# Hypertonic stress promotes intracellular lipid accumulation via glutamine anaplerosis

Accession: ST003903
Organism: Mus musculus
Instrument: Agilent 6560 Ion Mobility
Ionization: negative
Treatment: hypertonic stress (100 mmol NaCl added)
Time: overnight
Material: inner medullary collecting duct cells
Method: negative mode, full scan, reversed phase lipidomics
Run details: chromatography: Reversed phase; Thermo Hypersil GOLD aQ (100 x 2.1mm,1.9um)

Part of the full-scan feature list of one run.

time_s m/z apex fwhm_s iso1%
841 888.625 1.0e5 10 61
841 1535.167 6.0e4 11 -
841 1448.138 5.4e4 9 79
841 1602.201 3.5e4 9 80
841 1560.181 3.2e4 26 83
841 239.060 2.9e4 7 -
842 527.448 7.2e4 7 41
845 764.583 1.8e6 11 45
845 1510.179 1.4e5 9 90
845 794.584 4.7e4 7 -
845 731.574 3.0e4 18 30
846 790.598 7.5e6 13 44
846 761.580 8.5e5 6 -
846 1536.194 2.7e5 9 93
846 859.593 5.9e4 9 -
846 1507.173 5.2e4 6 118
847 891.598 8.1e4 12 52
847 1562.207 8.0e4 11 91
847 782.572 6.6e4 7 47
848 816.614 1.2e6 17 48
848 787.595 3.0e5 8 -
849 752.561 8.7e5 8 47
849 663.630 7.3e4 10 51
849 1498.145 7.0e4 8 96
850 609.558 1.2e5 9 44
850 1464.136 6.6e4 7 88
850 1524.161 2.8e4 12 98
851 744.556 8.3e6 7 45
851 1490.143 4.7e5 6 90
851 812.543 1.3e5 7 46
852 1516.165 1.1e5 8 93
852 917.612 5.3e4 10 57
852 870.623 2.8e4 10 -
853 1532.163 2.4e5 6 97
853 800.626 6.1e4 8 52
853 1558.174 4.2e4 16 99
854 714.545 7.7e4 9 41
854 1552.189 4.0e4 9 93
854 826.641 3.9e4 9 51
854 852.656 3.8e4 8 55
